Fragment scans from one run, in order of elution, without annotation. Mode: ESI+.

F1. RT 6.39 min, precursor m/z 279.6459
peak_mz    Int.
---------------------
184.0742   100
216.9788   40
104.1109   39
190.9642   24
125.0038   23
228.9768   20
112.9958   16
149.0152   12
136.9347   11
240.0996   11
86.1015    10
198.9680   10
167.0238   8
185.0803   7
95.0890    7
210.9671   7
163.0178   7
180.9576   7
162.9524   6
131.0083   6
258.0403   6
224.1009   5

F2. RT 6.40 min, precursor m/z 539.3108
peak_mz    Int.
---------------------
483.2463   100
104.1118   44
484.2505   11
146.9861   7
337.2767   5
86.1037    5

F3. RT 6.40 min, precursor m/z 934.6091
peak_mz    Int.
---------------------
542.3208   100
543.3256   29
104.1111   16
483.2496   8
520.3344   7
544.3221   5

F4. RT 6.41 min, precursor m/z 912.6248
peak_mz    Int.
---------------------
520.3390   100
521.3390   38
184.0739   19
104.1125   16
542.3184   13
522.3359   5
483.2450   5
502.3381   5

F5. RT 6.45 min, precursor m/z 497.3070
peak_mz    Int.
---------------------
184.0759   100
497.3011   31
495.2966   9
123.1185   9
125.0054   9
185.0764   9
431.2416   8
431.2717   8
172.1213   8
385.2225   7
152.0888   6
313.2735   6
241.1943   6
199.1516   6
173.1353   6
91.0611    5
149.0954   5
209.1208   5
166.0643   5
177.0573   5
216.9841   5
133.0918   5

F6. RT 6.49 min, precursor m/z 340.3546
peak_mz    Int.
---------------------
340.3539   100
186.2202   46
200.2014   43
187.2245   11
201.2035   9
198.1785   7
171.1156   5
199.1855   5
199.1480   4
184.2013   4
79.0594    4
243.0921   4
109.0341   3
145.1033   3
256.0424   3
197.0792   3
161.0939   3
222.1534   3
257.0681   3
191.0985   3
121.0659   3
181.1078   3

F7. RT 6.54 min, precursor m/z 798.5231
peak_mz    Int.
---------------------
798.5283   100
357.2751   23
391.2363   21
355.2735   17
624.2994   13
177.0520   10
280.1502   10
413.3029   10
191.1771   10
432.2578   9
261.1444   9
229.1400   9
795.5372   9
355.1924   8
295.2113   8
351.2303   8
517.2673   8
645.0379   8
295.1730   8
358.2924   8
750.4749   8
438.2190   8

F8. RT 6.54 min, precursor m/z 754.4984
peak_mz    Int.
---------------------
754.4979   100
395.2761   5
325.2214   4
178.1137   4
279.2304   4
135.1243   4
171.1210   3
365.2226   3
357.2705   3
391.2464   3
163.1463   3
251.1535   3
656.1707   3
134.0812   3
185.1744   3
521.3613   3
177.0554   3
134.9974   3
565.1896   3
337.2830   3
584.3939   3
187.1316   3

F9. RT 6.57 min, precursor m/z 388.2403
peak_mz    Int.
---------------------
351.2492   100
352.2524   32
121.1052   8
145.0993   7
385.7271   7
371.2919   7
109.1042   6
165.0578   6
123.1210   5
261.2114   5
310.9251   5
159.0751   4
161.1310   4
278.2199   4
291.2004   4
152.0699   4
177.0922   4
215.1799   4
277.2103   4

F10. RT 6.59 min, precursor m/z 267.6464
peak_mz    Int.
---------------------
184.0748   100
104.1102   79
216.9779   54
190.9644   31
149.0134   19
198.9673   16
86.1020    16
112.9949   15
228.9730   13
131.0063   10
246.9900   9
136.9324   9
163.0187   9
162.9498   8
244.0223   8
172.9513   8
167.0269   7
192.9610   7
121.1048   6
83.0564    6
166.0608   6
185.0768   5

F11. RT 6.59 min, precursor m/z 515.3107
peak_mz    Int.
---------------------
459.2464   100
104.1113   49
313.2710   11
460.2497   7
478.3313   7
146.9845   5

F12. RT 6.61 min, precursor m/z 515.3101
peak_mz    Int.
---------------------
459.2453   100
104.1111   48
513.3463   9
460.2498   6
478.3234   6
513.3138   6
313.2697   5

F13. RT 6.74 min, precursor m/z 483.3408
peak_mz    Int.
---------------------
483.3413   100
184.0737   11
104.1114   7
437.2594   6
313.2719   5
337.1987   3
133.0909   3
321.1059   2
161.1320   2
185.0749   2
339.2917   2
188.0035   2
258.1965   2
189.1263   2
321.9003   2
245.0229   2
481.3265   2
349.1711   2
283.2339   2
283.1669   2
417.1268   2
152.1518   2

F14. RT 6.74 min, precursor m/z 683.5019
peak_mz    Int.
---------------------
683.5056   100
104.1123   3
351.2562   3
393.2610   2
313.2356   2
681.4586   2
353.2628   2
352.2519   1
336.1939   1
349.2303   1
485.2765   1
637.3688   1
351.3245   1
196.1110   1
544.3417   1
389.1302   1
523.3677   1
99.0851    1
398.2148   1
468.2704   1
465.7838   1
187.1382   1

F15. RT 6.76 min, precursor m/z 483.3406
peak_mz    Int.
---------------------
483.3418   100
184.0761   31
104.1127   13
181.0277   13
125.0027   8
481.3405   5
313.2733   4
480.3399   4
155.0147   3
240.0947   3
133.0901   3
465.3409   3
86.1009    3
241.1084   2
387.2116   2
185.0812   2
161.1320   2
189.1233   2
293.1294   2
126.0286   2
203.1739   2
338.1623   2

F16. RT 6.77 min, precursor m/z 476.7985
peak_mz    Int.
---------------------
104.1111   100
184.0739   85
240.0988   51
181.0275   40
149.1340   24
125.0038   22
407.2092   15
431.2506   13
189.1302   12
151.0777   12
306.2847   11
449.2596   11
86.1044    11
95.0904    11
337.2759   10
163.1134   10
178.1272   9
443.3202   9
177.0541   9
278.0301   8
140.0766   7
425.3220   7

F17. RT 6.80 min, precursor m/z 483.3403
peak_mz    Int.
---------------------
483.3438   100
481.2917   27
104.1122   25
184.0736   22
240.0987   18
481.3298   18
313.2715   14
181.0290   14
125.0047   12
480.3410   12
437.2625   8
105.1147   8
333.1872   7
187.1452   6
201.1674   5
185.0792   5
189.0528   5
242.0977   4
149.0612   4
121.1068   4
188.0490   4
247.0567   4

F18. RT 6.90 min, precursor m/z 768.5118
peak_mz    Int.
---------------------
768.5190   100
321.2401   14
469.3256   12
355.2062   11
377.2316   8
473.3193   8
469.2762   8
393.2640   7
396.2504   7
133.0896   7
322.2392   7
223.0957   7
394.2638   6
89.0683    6
415.2861   6
317.2172   6
635.4536   6
191.1256   5
229.1724   5
155.0851   5
356.2204   5
148.0121   5

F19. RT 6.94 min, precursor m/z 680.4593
peak_mz    Int.
---------------------
680.4620   100
351.2438   5
355.2235   2
350.2350   2
352.2667   2
435.2862   1
187.1134   1
661.2070   1
523.2944   1
311.1421   1
133.0847   1
421.2198   1
474.1777   1
134.0883   1
613.2485   1
227.1753   1
513.3173   1
322.2690   1
325.2817   1

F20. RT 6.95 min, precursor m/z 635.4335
peak_mz    Int.
---------------------
635.4326   100
355.2115   13
337.2030   5
356.2213   3
536.2388   2
337.1539   1
632.4745   1
338.2101   1
317.2107   1
550.9351   1
194.0911   1
228.0513   1
319.2291   1
123.0822   1
275.1996   1
310.3071   1
149.1395   1
261.1352   1
317.2715   1
156.1915   1
490.2216   1
502.2554   1

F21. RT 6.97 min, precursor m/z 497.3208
peak_mz    Int.
---------------------
497.3226   100
184.0772   42
495.3154   11
258.1042   6
95.0870    5
263.1274   5
367.2195   5
186.0803   5
369.1890   5
433.3441   4
86.1050    4
138.0633   4
188.1144   4
313.2631   4
495.3619   4
148.0518   4
371.1993   4
413.2270   4
453.4323   4
318.2445   4
235.1328   3
121.1070   3

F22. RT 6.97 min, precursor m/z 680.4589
peak_mz    Int.
---------------------
680.4605   100
351.2477   72
352.2469   18
349.2350   15
357.2790   14
351.1834   12
383.2219   10
353.2532   10
337.2434   10
147.1142   9
235.1283   9
279.2275   8
237.0947   8
167.0657   8
544.3266   7
257.2158   7
161.1264   7
289.2234   7
383.1619   7
357.1780   7
622.0336   7
133.0965   7

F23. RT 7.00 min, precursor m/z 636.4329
peak_mz    Int.
---------------------
355.2161   100
636.4332   74
337.2007   24
356.2131   14
357.2213   11
339.1890   9
338.2071   7
374.2380   7
536.2390   6
373.2211   6
259.1319   6
520.2689   6
285.1295   5
261.1017   5
351.2425   5
634.3872   5
501.2465   5
634.4495   4
295.1590   4
503.2294   4
457.3337   4
375.2238   4

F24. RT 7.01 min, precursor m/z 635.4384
peak_mz    Int.
---------------------
355.2135   100
635.4316   63
337.2033   39
356.2183   25
338.2078   12
261.1030   10
373.2226   9
374.2192   7
339.1883   7
349.2263   6

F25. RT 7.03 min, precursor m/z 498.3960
peak_mz    Int.
---------------------
133.0875   100
177.1125   70
184.0731   38
89.0641    31
479.3028   17
134.0922   13
199.2045   13
104.1108   12
197.0771   12
263.1887   11
287.2668   11
195.1205   10
239.1441   10
435.2816   10
328.2015   10
327.1883   10
125.0038   10
243.2201   10
142.9906   9
90.0718    8
367.2213   8
185.0796   8

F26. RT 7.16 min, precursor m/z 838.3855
peak_mz    Int.
---------------------
838.3886   100
429.2948   48
430.2961   24
431.3113   16
371.2871   14
363.2533   8
377.2234   7
160.1483   6
413.2169   6
233.1657   6
554.2388   6
307.2422   6
262.1409   6
393.2818   6
455.1143   6
571.3271   5
531.7644   5
150.1399   5
149.0258   5
244.1314   5
262.8683   5
538.2969   5

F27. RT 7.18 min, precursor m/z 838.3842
peak_mz    Int.
---------------------
429.2956   100
430.2989   39
838.3956   29
447.3005   18
465.2925   16
431.3069   10
133.0897   8
817.6151   8
475.2804   7
622.2933   7
367.1391   7
201.0934   7
365.1407   6
836.4926   6
189.1649   6
410.8400   6
149.0972   6
275.1586   6
503.2988   6
651.4651   6
515.2903   6
540.3745   6

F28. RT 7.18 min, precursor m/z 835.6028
peak_mz    Int.
---------------------
429.2984   100
430.3044   24
262.1472   11
431.3109   11
447.3067   8
429.2326   7
457.3232   7
465.2992   6
363.2333   6
276.1214   6
290.1778   5
147.1285   5
284.9978   5
356.9167   5
319.2159   5
184.0763   5
225.0710   5
357.1893   5
509.2941   5
371.1475   5
747.3044   5
433.2836   4

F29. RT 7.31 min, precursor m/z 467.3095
peak_mz    Int.
---------------------
467.3095   100
317.2448   37
318.2487   14
217.2019   7
229.0504   5
164.1535   5
85.0362    4
292.3087   4
203.1069   4
237.1438   4
232.1796   4
345.1158   4
135.0791   4
232.0476   4
91.0578    4
176.1594   4
194.0956   4
199.1498   4
123.0430   4
201.1203   4
408.3278   3
133.1083   3

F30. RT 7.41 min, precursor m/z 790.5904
peak_mz    Int.
---------------------
467.3102   100
468.3132   40
466.3016   11
467.2472   7
465.3014   5
469.3241   5
346.2688   5

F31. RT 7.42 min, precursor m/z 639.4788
peak_mz    Int.
---------------------
357.2280   100
339.2182   63
375.2393   59
639.4829   19
358.2324   18
376.2430   8
340.2214   8
321.2088   7
319.2242   5
359.2383   5
346.2671   4

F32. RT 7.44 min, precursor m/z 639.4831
peak_mz    Int.
---------------------
357.2298   100
375.2409   62
339.2164   50
358.2313   25
639.4830   16
340.2217   12
376.2481   10
321.2061   9
331.2192   4

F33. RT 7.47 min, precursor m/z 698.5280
peak_mz    Int.
---------------------
346.2719   100
347.2185   51
375.2504   38
348.2244   18
345.2359   17
347.2739   17
376.2508   16
349.2405   7
698.5223   6
695.5183   6
345.2022   6
129.0689   5
103.0793   5
696.3187   5
152.0450   5
171.1440   4
302.8954   4
333.1942   4
695.3003   4
373.2220   4
439.1636   4
133.0958   4

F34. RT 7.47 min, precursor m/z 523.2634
peak_mz    Int.
---------------------
523.2654   100
184.0770   54
86.1051    10
345.2363   8
177.0524   8
125.0064   7
196.1137   6
185.0800   6
147.1175   6
357.2392   6
402.8916   6
223.0966   6
173.0690   6
333.1555   5
181.0611   5
420.2857   5
263.1630   5
301.0869   5
335.1516   5
121.1044   5
148.0059   5
227.1888   5

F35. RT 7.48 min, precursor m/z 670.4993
peak_mz    Int.
---------------------
346.2700   100
347.2173   65
347.2700   35
349.2341   31
375.2529   13
345.2435   11
348.2221   10
345.1589   9
351.2531   7
168.0678   7
123.1059   7
205.1498   7
147.1043   7
181.0911   7
532.8410   6
93.0741    6
250.0909   6
117.0612   6
133.0856   6
383.0634   6
303.1850   6
319.0583   6

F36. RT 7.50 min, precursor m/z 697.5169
peak_mz    Int.
---------------------
697.5183   100
346.2727   39
347.2757   11
347.2196   10
375.2473   8
191.1842   6
345.2339   6
695.4952   5
161.1213   4
223.1789   4
177.0855   4
203.0780   4
205.1511   4
257.1342   4
255.0574   4
278.2080   4
279.2253   4
227.1251   4
364.2011   4
253.1948   3
495.2788   3
561.3878   3

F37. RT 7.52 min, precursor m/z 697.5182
peak_mz    Int.
---------------------
697.5192   100
346.2657   5
695.5065   2
279.2391   1
175.1151   1
209.1429   1
329.1685   1
375.2469   1
455.3478   1
148.0863   1
348.2305   1
427.1478   1
341.2236   1
345.2429   1
376.2670   1
542.2649   1
288.9285   1
290.1959   1
215.1406   1
231.1404   1
342.1631   1
639.3997   1

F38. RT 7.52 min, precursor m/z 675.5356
peak_mz    Int.
---------------------
279.2297   100
297.2379   24
261.2212   23
280.2330   21
375.2490   18
536.2375   16
243.2097   15
95.0912    14
147.1193   13
123.1186   12
262.2247   11
237.1868   10
346.2764   10
329.2615   8
311.2509   8
347.2776   7
149.1294   7
125.1350   7
330.2705   6
106.0708   6
137.1373   6
79.0620    6

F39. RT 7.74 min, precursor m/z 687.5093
peak_mz    Int.
---------------------
333.2389   100
377.2654   21
334.2431   18
378.2664   6

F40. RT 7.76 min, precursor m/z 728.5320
peak_mz    Int.
---------------------
377.2643   100
374.2566   42
374.7581   19
378.2676   13
375.2597   6

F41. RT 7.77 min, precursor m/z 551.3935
peak_mz    Int.
---------------------
374.2559   100
374.7601   39
243.1426   25
337.2046   23
197.1204   17
393.2278   14
375.2598   12
206.1270   10
263.2381   7
167.0240   5
149.0130   4

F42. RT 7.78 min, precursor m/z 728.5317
peak_mz    Int.
---------------------
377.2638   100
374.2565   46
374.7585   21
378.2678   13
375.2587   6

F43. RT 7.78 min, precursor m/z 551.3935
peak_mz    Int.
---------------------
374.2570   100
374.7597   37
337.2029   35
243.1425   32
263.2364   14
197.1198   14
375.2582   11
393.2288   11
338.2051   9
167.0220   8
206.1231   7
319.1974   7
149.0149   7
355.2134   5
131.0020   5
245.2232   4
163.1504   4

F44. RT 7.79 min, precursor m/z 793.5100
peak_mz    Int.
---------------------
337.2021   100
393.2280   78
439.2363   45
338.2058   15
394.2294   15
377.2668   13
355.2105   13
440.2385   12
319.1965   10

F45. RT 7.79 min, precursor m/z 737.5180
peak_mz    Int.
---------------------
378.2677   100
379.2701   69
377.2632   57
409.1984   48
380.2729   34
383.2418   33
337.2682   32
263.2360   32
245.2261   24
147.1023   22
383.7401   21
335.1664   14
89.0645    14
410.2051   13
411.2069   12
133.0938   12
253.1259   11
383.2057   11
109.1083   10
301.2207   10
264.2409   10
149.1315   10

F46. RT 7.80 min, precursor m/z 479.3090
peak_mz    Int.
---------------------
479.3101   100
327.1897   22
395.2509   19
187.0396   12
133.1044   9
357.2695   8
107.0914   8
328.1933   7
201.1702   6
161.1349   5
187.1529   5
396.2451   5
147.1165   5
263.1978   4
277.2173   4
330.2456   4
247.1837   4
305.2191   4
358.2776   4
123.1240   3
193.0967   3
199.1538   3

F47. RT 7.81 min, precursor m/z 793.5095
peak_mz    Int.
---------------------
337.2034   100
393.2316   95
439.2378   39
338.2054   35
319.1913   28
377.2606   23
394.2368   13
355.2133   12
440.2471   12
437.1819   9
395.2340   8
479.3145   8
438.1955   7
790.4858   7
421.2353   6
129.0985   6
270.9773   6
227.7920   5
177.0601   5
440.3046   5
264.1621   5
583.1819   5

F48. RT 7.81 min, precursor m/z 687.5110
peak_mz    Int.
---------------------
333.2375   100
377.2658   41
334.2418   17
378.2649   8
331.2212   4
335.2409   4

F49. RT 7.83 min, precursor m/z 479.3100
peak_mz    Int.
---------------------
479.3134   100
187.0415   15
95.0587    10
327.1945   10
395.2590   8
207.1382   8
228.2346   8
128.0573   7
221.1591   7
328.1804   7
179.0980   7
341.2067   7
189.1256   7
205.0894   7
237.1062   7
460.3447   7
127.0782   6
181.0423   6
320.2563   6
461.2968   6
359.2573   6
153.0602   6

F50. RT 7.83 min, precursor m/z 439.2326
peak_mz    Int.
---------------------
337.2042   100
319.1944   31
338.2039   17
355.2122   14
339.2134   5

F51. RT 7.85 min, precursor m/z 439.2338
peak_mz    Int.
---------------------
337.2022   100
319.1927   17
338.2039   16
355.2134   10
320.1967   5

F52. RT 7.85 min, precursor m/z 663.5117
peak_mz    Int.
---------------------
377.2634   100
378.2655   22
309.2371   15
379.2701   4

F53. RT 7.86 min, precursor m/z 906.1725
peak_mz    Int.
---------------------
374.2564   100
551.3954   72
551.8954   50
374.7578   46
552.3997   19
375.2588   15
552.8989   6
375.7609   4

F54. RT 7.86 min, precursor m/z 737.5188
peak_mz    Int.
---------------------
378.2669   100
379.2706   89
263.2364   60
377.2647   56
411.2002   36
409.2009   36
380.2722   27
245.2262   26
337.2685   26
413.2002   17
412.2011   14
335.1629   12
383.2435   11
410.2074   11
147.1043   11
264.2390   11
338.2743   9
246.2271   8
408.2052   8
177.1163   7
313.0846   7
407.2141   6

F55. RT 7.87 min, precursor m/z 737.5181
peak_mz    Int.
---------------------
378.2678   100
377.2660   92
379.2715   78
263.2350   72
411.2062   44
409.2040   43
380.2725   35
245.2246   26
264.2367   25
337.2756   21
410.2010   20
335.1701   18
381.1507   14
412.2083   13
381.1896   13
383.2082   13
413.1922   11
165.1659   11
383.1764   11
191.1344   10
735.5010   9
381.2489   9

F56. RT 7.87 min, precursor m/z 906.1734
peak_mz    Int.
---------------------
374.2569   100
551.3965   55
551.8940   39
374.7617   27
552.3976   23
375.2629   14
551.2413   11
376.2598   8
553.4147   7
503.2106   6
553.1957   5
904.6179   5
548.3006   5
553.3062   5
211.1688   5

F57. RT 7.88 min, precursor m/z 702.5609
peak_mz    Int.
---------------------
348.2855   100
377.2637   45
349.2883   22
378.2658   8

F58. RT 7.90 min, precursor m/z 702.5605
peak_mz    Int.
---------------------
348.2870   100
377.2654   48
349.2886   24
378.2680   13
350.2915   4

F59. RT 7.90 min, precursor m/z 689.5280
peak_mz    Int.
---------------------
377.2652   100
335.2539   28
378.2683   25
336.2561   7
333.2372   5

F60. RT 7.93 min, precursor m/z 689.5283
peak_mz    Int.
---------------------
377.2650   100
335.2534   27
378.2689   22
336.2568   6

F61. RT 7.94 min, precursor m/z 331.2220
peak_mz    Int.
---------------------
91.0589    100
240.2681   54
95.0902    16
241.2689   11
121.1025   10
92.0630    9
96.0922    8
171.0108   5
93.0709    5
254.1367   5
200.0240   5
154.0188   5
131.0833   4
161.9863   4
172.9821   4
187.0153   4
228.0543   4

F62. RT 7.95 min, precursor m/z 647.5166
peak_mz    Int.
---------------------
335.2537   100
336.2554   18
331.2254   11
333.2428   8
333.1504   7
337.2601   5
332.2243   5
472.3785   4

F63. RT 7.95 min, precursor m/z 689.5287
peak_mz    Int.
---------------------
377.2640   100
335.2534   30
378.2672   25
317.1758   15
331.2248   14
335.1866   13
333.2397   7
332.2292   7
333.1493   6
323.1956   5
336.2642   5
379.2717   4

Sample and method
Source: Mus musculus
MS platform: maXis 4G
Study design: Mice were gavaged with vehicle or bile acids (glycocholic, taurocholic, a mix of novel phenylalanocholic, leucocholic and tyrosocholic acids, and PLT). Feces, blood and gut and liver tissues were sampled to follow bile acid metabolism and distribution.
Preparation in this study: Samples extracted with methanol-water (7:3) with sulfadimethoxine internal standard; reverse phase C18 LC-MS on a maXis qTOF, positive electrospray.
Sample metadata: extract: methanol-water (7:3); time: time point 2; treatment: phenylalanocholic, leucocholic and tyrosocholic acid gavage; material: feces
Dataset: Bile acids gavage experiment
Tags: bile acids, mice
MassIVE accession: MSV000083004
